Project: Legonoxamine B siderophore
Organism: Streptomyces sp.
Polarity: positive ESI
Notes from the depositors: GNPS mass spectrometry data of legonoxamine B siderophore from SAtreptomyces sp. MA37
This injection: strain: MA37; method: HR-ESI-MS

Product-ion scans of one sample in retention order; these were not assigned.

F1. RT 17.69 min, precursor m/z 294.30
**BIG PEAKS, above 20% of base peak** 221.83, 202.33, 294.31, 196.82
**MID-SIZE PEAKS, 5-20%** 87.47, 196.90, 196.74, 83.04
**SMALL PEAKS, below 5%** 87.50, 89.92, 184.06, 183.70, 178.71, 124.29, 77.35, 146.73, 141.04, 174.18, 134.09, 80.01, 179.10, 147.04

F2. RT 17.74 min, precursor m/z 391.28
**BIG PEAKS, above 20% of base peak** 221.83, 202.33, 294.31, 196.82
**MID-SIZE PEAKS, 5-20%** 202.25, 332.16, 202.41, 149.02, 196.90, 196.74, 196.77, 196.87
**SMALL PEAKS, below 5%** 294.28, 196.79, 221.87, 184.13, 362.12, 360.73, 294.38, 221.74, 313.24, 309.28, 243.46, 196.69, 203.36, 196.67, 357.24, 202.31, 249.49, 142.40, 157.35, 104.77, 259.21, 101.37, 163.32, 105.26

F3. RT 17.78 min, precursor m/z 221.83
**BIG PEAKS, above 20% of base peak** 221.83, 202.33, 196.82
**MID-SIZE PEAKS, 5-20%** 202.25, 73.58, 196.74, 196.90, 87.47, 83.04
**SMALL PEAKS, below 5%** 87.45, 184.14, 180.75, 64.44, 173.87, 51.67, 111.75, 78.01, 174.86

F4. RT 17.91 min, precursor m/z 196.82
**BIG PEAKS, above 20% of base peak** 196.82, 55.46, 73.57, 196.90, 196.73, 87.47
**MID-SIZE PEAKS, 5-20%** 196.86, 196.77, 83.04, 87.45, 87.50, 184.06, 87.46, 184.13, 73.58, 62.62, 141.23, 89.92, 140.46, 62.51, 146.96, 98.71, 85.39, 54.52, 52.18, 135.10, 140.03, 112.87, 111.92, 66.94

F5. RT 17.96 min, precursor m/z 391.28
**BIG PEAKS, above 20% of base peak** 221.84, 202.33, 294.29, 196.82
**MID-SIZE PEAKS, 5-20%** 332.16, 202.42, 202.25, 149.02, 196.74, 196.90, 196.77, 196.87, 294.25, 221.82
**SMALL PEAKS, below 5%** 196.85, 360.73, 294.36, 294.38, 167.03, 294.22, 362.12, 360.93, 184.13, 221.78, 221.80, 221.89, 208.05, 128.71, 164.22, 196.97, 250.58, 169.87, 186.27, 231.57, 96.76, 202.69

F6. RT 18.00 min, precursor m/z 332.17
**BIG PEAKS, above 20% of base peak** 221.84, 202.33, 294.30, 196.82
**MID-SIZE PEAKS, 5-20%** 332.15, 202.41, 202.24, 196.90, 196.74, 87.48, 196.77, 83.04
**SMALL PEAKS, below 5%** 87.50, 87.45, 89.92, 184.06, 196.87, 87.46, 207.08, 153.03, 127.70, 196.69, 288.66, 103.13, 131.89, 183.34, 298.94, 91.93, 285.93, 153.64, 178.01, 93.71, 144.09, 103.09, 113.05

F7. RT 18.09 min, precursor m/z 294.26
**BIG PEAKS, above 20% of base peak** 221.84, 202.33, 294.26, 196.82
**MID-SIZE PEAKS, 5-20%** 202.41, 202.25, 73.57, 196.90, 196.74, 87.48, 73.56, 196.77, 87.50, 87.45
**SMALL PEAKS, below 5%** 83.04, 89.92, 196.87, 73.56, 294.18, 221.80, 184.14, 196.99, 90.23, 290.65, 96.99, 294.35, 183.85, 198.47, 87.46, 267.03, 200.09, 84.94

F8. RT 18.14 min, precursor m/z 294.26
**BIG PEAKS, above 20% of base peak** 221.84, 202.33, 294.23, 196.82
**MID-SIZE PEAKS, 5-20%** 202.42, 202.25, 196.74, 196.90, 87.47, 196.77, 87.50, 83.04
**SMALL PEAKS, below 5%** 87.45, 196.87, 184.14, 196.98, 149.92, 202.16, 84.29, 151.57, 179.12, 87.49, 107.37, 204.04, 81.57, 86.61

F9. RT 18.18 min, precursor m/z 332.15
**BIG PEAKS, above 20% of base peak** 221.84, 202.33, 294.27, 196.82
**MID-SIZE PEAKS, 5-20%** 332.15, 202.25, 202.42, 196.90, 87.48, 196.74, 196.77, 83.04, 87.50, 87.45
**SMALL PEAKS, below 5%** 196.87, 184.13, 221.88, 87.52, 221.80, 255.29, 140.95, 87.46, 313.24, 304.22, 162.46, 166.47, 227.66, 294.32, 97.15, 147.08, 174.16, 196.96, 125.07, 107.09, 196.98, 158.30

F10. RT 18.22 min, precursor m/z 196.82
**BIG PEAKS, above 20% of base peak** 196.82, 55.46, 73.57, 196.90, 196.73, 87.47
**MID-SIZE PEAKS, 5-20%** 196.77, 196.86, 83.04, 87.50, 87.45, 55.46, 89.93, 196.96, 184.14, 90.21, 168.70, 72.69, 67.35, 184.06, 57.96, 183.34, 144.63, 54.17, 63.34, 56.87

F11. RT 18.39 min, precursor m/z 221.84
**BIG PEAKS, above 20% of base peak** 221.85, 202.33, 196.82
**MID-SIZE PEAKS, 5-20%** 73.58, 196.90, 196.74, 87.47, 83.04
**SMALL PEAKS, below 5%** 87.50, 89.92, 184.06, 183.42, 171.44, 51.68, 55.38, 61.01, 74.34, 109.79, 221.98, 155.96

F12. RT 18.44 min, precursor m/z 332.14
**BIG PEAKS, above 20% of base peak** 221.84, 202.33, 294.30, 196.82
**MID-SIZE PEAKS, 5-20%** 332.16, 202.25, 202.41, 196.90, 87.48, 196.74, 196.77, 83.04, 87.50
**SMALL PEAKS, below 5%** 294.22, 313.24, 87.45, 184.07, 294.33, 89.92, 294.37, 196.79, 196.70, 87.47, 202.50, 202.30, 250.58, 128.47, 90.55, 128.39, 116.47, 122.76, 268.85, 254.99, 95.97, 107.02, 317.94
